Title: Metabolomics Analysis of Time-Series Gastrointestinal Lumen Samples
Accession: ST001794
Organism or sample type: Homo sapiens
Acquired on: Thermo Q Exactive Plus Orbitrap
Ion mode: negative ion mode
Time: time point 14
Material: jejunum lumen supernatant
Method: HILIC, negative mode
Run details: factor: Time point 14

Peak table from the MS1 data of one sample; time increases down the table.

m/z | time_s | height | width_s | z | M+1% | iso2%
487.123 | 415 | 1.1e5 | 4 | 1 | 35 | -
116.002 | 415 | 9.7e4 | 3 | - | - | -
152.882 | 415 | 9.3e4 | 3 | - | - | -
391.197 | 415 | 8.9e4 | 2 | - | - | -
201.087 | 415 | 8.5e4 | 3 | - | - | -
213.879 | 415 | 8.5e4 | 8 | - | - | -
150.885 | 415 | 7.5e4 | 4 | - | - | -
119.906 | 415 | 7.4e4 | 4 | - | - | -
207.835 | 416 | 5.9e5 | 2 | - | - | -
353.087 | 416 | 4.8e5 | 8 | 1 | 20 | -
221.902 | 416 | 4.0e5 | 4 | - | - | -
448.160 | 416 | 3.2e5 | 2 | 1 | 27 | -
271.081 | 416 | 2.4e5 | 8 | 1 | 14 | -
289.056 | 416 | 1.9e5 | 8 | - | - | -
231.063 | 416 | 1.3e5 | 3 | - | - | -
237.039 | 416 | 1.2e5 | 4 | - | - | -
125.872 | 416 | 1.2e5 | 3 | - | - | -
299.865 | 416 | 1.2e5 | 5 | - | - | -
263.888 | 416 | 1.2e5 | 5 | - | - | -
403.101 | 416 | 9.6e4 | 2 | - | - | -
395.097 | 416 | 9.4e4 | 4 | - | - | -
161.848 | 416 | 9.0e4 | 2 | - | - | -
513.102 | 416 | 8.3e4 | 7 | 1 | 33 | -
96.958 | 416 | 8.2e4 | 9 | - | - | -
203.996 | 416 | 7.6e4 | 2 | - | - | -
205.838 | 416 | 5.5e5 | 2 | - | - | -
193.814 | 416 | 3.6e5 | 3 | - | - | -
136.890 | 416 | 3.1e5 | 9 | - | - | -
371.074 | 416 | 2.9e5 | 4 | 1 | 11 | 32
209.833 | 416 | 1.8e5 | 2 | - | - | -
181.836 | 416 | 1.7e5 | 2 | - | - | -
179.839 | 416 | 1.7e5 | 2 | - | - | -
177.912 | 416 | 1.4e5 | 4 | - | - | -
172.841 | 416 | 1.4e5 | 3 | - | - | -
174.838 | 416 | 1.2e5 | 3 | - | - | -
223.899 | 416 | 1.1e5 | 4 | - | - | -
247.081 | 416 | 9.7e4 | 9 | - | - | -
191.018 | 416 | 9.1e4 | 8 | - | - | -
127.869 | 416 | 7.5e4 | 3 | - | - | -
355.102 | 416 | 7.4e4 | 8 | - | - | -
369.177 | 417 | 2.7e5 | 3 | 1 | 18 | -
405.153 | 417 | 2.2e5 | 3 | 1 | 21 | 28
75.007 | 417 | 1.3e5 | 5 | - | - | -
123.900 | 417 | 9.9e4 | 9 | - | - | -
610.358 | 418 | 5.7e5 | 2 | 1 | 33 | 8
132.866 | 418 | 5.7e5 | 5 | - | - | -
261.891 | 418 | 1.9e5 | 5 | - | - | -
138.018 | 418 | 1.5e5 | 7 | - | - | -
297.868 | 418 | 1.2e5 | 5 | - | - | -
134.893 | 418 | 3.1e5 | 1 | - | - | -
94.028 | 418 | 7.8e4 | 4 | - | - | -
342.166 | 418 | 1.7e5 | 2 | 1 | 15 | -
261.040 | 418 | 8.0e4 | 2 | - | - | -
211.132 | 419 | 3.7e5 | 3 | 1 | 12 | -
124.990 | 419 | 2.2e5 | 1 | - | - | -
255.109 | 419 | 1.5e5 | 3 | - | - | -
378.142 | 419 | 1.0e5 | 2 | 1 | 18 | 25
210.125 | 419 | 9.7e4 | 2 | - | - | -
298.140 | 419 | 6.1e5 | 3 | 1 | 13 | 3
100.932 | 419 | 3.8e5 | 9 | - | - | -
261.123 | 419 | 1.8e5 | 8 | 1 | 20 | -
245.113 | 420 | 1.4e5 | 3 | - | - | -
410.061 | 420 | 9.2e4 | 5 | 1 | 22 | 29
414.179 | 420 | 5.0e5 | 2 | 1 | 23 | 30
116.927 | 420 | 2.6e5 | 8 | - | - | -
232.930 | 420 | 1.3e5 | 5 | 1 | 21 | -
61.987 | 420 | 1.2e5 | 9 | - | - | -
225.039 | 420 | 8.8e4 | 4 | - | - | -
378.202 | 420 | 6.1e5 | 2 | 1 | 21 | 5
172.120 | 420 | 5.4e5 | 3 | 1 | 9 | -
187.940 | 420 | 4.0e5 | 6 | - | - | -
115.919 | 420 | 1.7e5 | 5 | - | - | -
357.213 | 420 | 8.4e4 | 2 | - | - | -
330.202 | 421 | 3.3e5 | 2 | 1 | 16 | -
366.179 | 421 | 1.8e5 | 2 | 1 | 18 | 33
75.007 | 421 | 1.5e5 | 5 | - | - | -
344.218 | 421 | 9.7e4 | 2 | 1 | 16 | -
168.835 | 421 | 7.5e4 | 8 | - | - | -
269.054 | 421 | 1.8e5 | 3 | 1 | 8 | 29
128.958 | 421 | 1.2e5 | 1 | - | - | -
159.028 | 421 | 1.1e5 | 2 | - | - | -
144.922 | 421 | 1.0e5 | 9 | - | - | -
108.900 | 422 | 1.8e5 | 2 | - | - | -
208.933 | 422 | 1.2e5 | 1 | - | - | -
110.897 | 422 | 1.1e5 | 2 | - | - | -
102.955 | 422 | 8.9e4 | 3 | - | - | -
112.984 | 422 | 3.6e5 | 5 | 1 | 2 | -
172.956 | 422 | 8.7e4 | 2 | - | - | -
118.929 | 422 | 2.3e5 | 2 | - | - | -
233.077 | 422 | 9.9e4 | 1 | - | - | -
248.032 | 422 | 7.6e4 | 2 | - | - | -
286.853 | 422 | 8.5e4 | 2 | - | - | -
255.109 | 423 | 2.0e5 | 2 | 1 | 11 | -
129.961 | 423 | 1.2e5 | 1 | - | - | -
130.956 | 424 | 4.0e5 | 2 | - | - | -
380.842 | 424 | 5.2e5 | 5 | 1 | 6 | 29
464.803 | 424 | 3.1e5 | 4 | 1 | 8 | 33
548.765 | 424 | 2.6e5 | 4 | 1 | 8 | 44
212.920 | 424 | 2.0e5 | 6 | - | - | -
632.726 | 424 | 1.4e5 | 4 | - | - | -
